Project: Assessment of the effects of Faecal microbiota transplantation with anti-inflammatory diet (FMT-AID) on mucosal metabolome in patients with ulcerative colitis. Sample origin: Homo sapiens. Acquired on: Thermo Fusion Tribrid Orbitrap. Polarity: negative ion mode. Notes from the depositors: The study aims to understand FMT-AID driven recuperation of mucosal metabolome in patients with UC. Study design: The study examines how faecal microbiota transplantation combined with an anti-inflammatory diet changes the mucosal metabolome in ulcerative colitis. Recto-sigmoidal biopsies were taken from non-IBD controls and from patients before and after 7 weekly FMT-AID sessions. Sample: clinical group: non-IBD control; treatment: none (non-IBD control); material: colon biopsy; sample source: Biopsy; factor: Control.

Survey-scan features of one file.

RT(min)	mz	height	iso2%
0.95	253.051	1.6e5	-
0.95	326.066	1.6e5	-
0.95	383.048	1.4e5	-
0.95	398.887	1.4e5	-
0.95	195.806	1.0e5	-
0.95	518.138	1.0e5	-
0.95	361.019	9.7e4	-
0.95	163.025	8.7e4	-
0.95	330.880	7.9e4	-
0.95	379.029	7.6e4	-
0.95	462.964	7.3e4	-
0.95	220.943	6.6e4	-
0.95	328.063	6.0e4	-
0.95	225.846	5.8e4	-
0.95	428.858	5.4e4	-
0.95	288.988	5.1e4	-
0.95	402.012	4.9e4	-
0.95	300.910	4.3e4	-
0.95	414.063	4.0e4	-
0.95	195.804	3.9e4	-
0.95	257.820	3.8e4	-
0.95	387.055	3.8e4	-
0.95	255.823	3.7e4	-
0.95	492.934	3.6e4	-
0.95	437.072	3.3e4	-
0.95	202.933	3.2e4	-
0.98	469.061	2.6e5	-
0.98	304.116	1.4e5	-
0.98	184.002	1.1e5	-
0.98	496.865	8.4e4	-
0.98	428.059	7.3e4	-
0.98	175.025	7.2e4	-
0.98	259.030	6.8e4	-
0.98	538.120	6.4e4	-
0.98	463.028	6.1e4	-
0.98	421.040	6.0e4	-
0.98	281.979	5.9e4	-
0.98	194.951	5.8e4	-
0.98	308.012	5.6e4	-
0.98	402.093	5.6e4	-
0.98	439.051	5.4e4	-
0.98	390.082	4.8e4	-
0.98	408.025	4.7e4	-
0.98	186.866	4.5e4	-
0.98	308.110	4.3e4	-
0.98	357.011	4.0e4	-
0.98	560.941	3.8e4	-
0.98	397.891	3.6e4	-
0.98	382.821	3.5e4	-
0.98	356.017	2.9e4	-
0.98	512.040	2.8e4	-
1.00	290.089	1.9e5	-
1.00	195.806	1.2e5	-
1.00	243.063	8.2e4	-
1.00	478.098	7.8e4	-
1.00	199.799	7.0e4	-
1.00	526.036	5.2e4	-
1.00	617.207	4.5e4	-
1.00	273.003	4.1e4	-
1.00	624.014	3.9e4	-
1.00	286.840	3.6e4	-
1.00	333.896	2.8e4	-
1.00	495.869	2.5e4	-
1.03	133.011	9.7e4	-
1.03	666.108	5.3e4	-
1.03	177.041	4.8e4	-
1.03	356.987	4.2e4	-
1.03	292.915	2.8e4	-
1.06	602.031	1.1e5	-
1.06	159.011	1.1e5	-
1.06	535.120	1.0e5	-
1.06	442.122	9.8e4	-
1.06	167.837	9.3e4	-
1.06	325.042	7.1e4	-
1.06	332.111	6.4e4	-
1.06	386.975	6.2e4	-
1.06	334.064	6.1e4	-
1.06	471.044	5.4e4	-
1.06	436.967	5.3e4	-
1.06	409.045	3.6e4	-
1.06	424.111	3.4e4	-
1.09	351.039	2.8e5	-
1.09	252.974	2.2e5	-
1.09	356.995	2.0e5	-
1.09	241.817	1.9e5	-
1.09	257.880	1.7e5	-
1.09	333.028	1.7e5	-
1.09	243.814	1.6e5	-
1.09	303.013	1.4e5	-
1.09	133.017	1.3e5	-
1.09	261.806	1.3e5	-
1.09	259.877	1.3e5	-
1.09	617.031	1.2e5	-
1.09	284.844	1.2e5	-
1.09	238.978	1.1e5	-
1.09	268.984	1.0e5	-
1.09	294.928	9.6e4	-
1.09	194.952	9.1e4	-
1.09	444.821	7.7e4	-
1.09	169.834	7.6e4	-
1.09	486.044	7.4e4	-
1.09	293.857	5.8e4	-
1.09	245.811	5.7e4	-
1.09	343.053	5.7e4	-
1.09	526.999	5.6e4	-
1.09	350.043	5.6e4	-
1.09	357.014	5.5e4	-
1.09	295.854	5.5e4	-
1.09	176.941	5.1e4	-
1.09	288.054	4.4e4	-
1.09	296.896	4.3e4	-
1.09	408.957	4.2e4	-
1.09	245.007	4.2e4	-
1.09	593.091	4.1e4	-
1.09	606.874	3.6e4	-
1.09	310.980	3.6e4	-
1.09	171.832	3.3e4	-
1.09	292.934	3.2e4	-
1.09	138.980	3.2e4	-
1.09	423.056	3.1e4	-
1.09	470.065	3.0e4	-
1.09	260.768	3.0e4	-
1.09	507.889	2.9e4	-
1.09	446.897	2.5e4	-
1.12	364.946	2.8e5	-
1.12	574.937	2.4e5	-
1.12	388.066	2.2e5	-
1.12	552.955	2.1e5	-
1.12	424.967	2.0e5	-
1.12	196.951	1.9e5	-
1.12	156.866	1.8e5	-
1.12	273.039	1.7e5	-
1.12	510.861	1.5e5	-
1.12	331.949	1.4e5	-
1.12	151.874	1.3e5	-
1.12	343.021	1.3e5	-
1.12	98.974	1.2e5	-
1.12	197.895	1.1e5	-
1.12	350.951	1.0e5	-
1.12	431.037	9.2e4	-
1.12	496.004	9.1e4	-
1.12	232.940	8.7e4	-
1.12	549.065	8.6e4	-
1.12	178.940	8.3e4	-
1.12	221.903	7.4e4	-
1.12	207.015	7.2e4	-
1.12	488.879	6.3e4	-
1.12	541.790	5.8e4	-
1.12	421.067	5.4e4	-
1.12	321.024	5.1e4	-
1.12	650.933	4.1e4	-
1.12	231.864	4.0e4	-
1.12	550.120	4.0e4	-
1.12	332.032	4.0e4	-
1.12	430.025	3.8e4	-
1.12	337.079	3.6e4	-
1.12	417.022	3.5e4	-
1.12	544.926	3.5e4	-
1.12	434.072	3.4e4	-
1.12	308.979	3.0e4	-
1.12	387.847	2.9e4	-
1.12	315.886	2.9e4	-
1.12	158.863	2.8e4	-
1.12	289.019	2.7e4	-
1.15	489.043	2.7e5	-
1.15	276.929	1.7e5	-
1.15	363.035	1.2e5	-
1.15	560.081	1.2e5	-
1.15	158.926	1.2e5	-
1.15	133.011	1.1e5	-
1.15	439.098	8.9e4	-
1.15	371.016	8.6e4	-
1.15	194.942	8.2e4	-
1.15	133.018	7.7e4	-
1.15	329.005	6.8e4	-
1.15	484.988	6.7e4	-
1.15	639.768	5.2e4	-
1.15	176.932	4.8e4	-
1.15	284.979	4.8e4	-
1.15	190.973	4.8e4	-
1.15	154.975	4.7e4	-
1.15	389.954	4.4e4	-
1.15	608.838	3.8e4	-
1.15	330.872	3.7e4	-
1.15	233.078	3.4e4	-
1.15	313.010	3.2e4	-
1.15	736.990	3.1e4	-
1.15	262.765	3.0e4	-
1.18	297.015	2.6e5	-
1.18	197.803	2.1e5	-
1.18	518.000	1.9e5	-
1.18	582.076	1.4e5	-
1.18	316.708	9.6e4	-
1.18	615.977	9.5e4	-
1.18	318.705	7.2e4	-
1.18	159.965	7.1e4	-
1.18	197.801	6.8e4	-
1.18	314.711	6.7e4	-
1.18	672.915	5.8e4	-
1.18	266.960	4.2e4	-
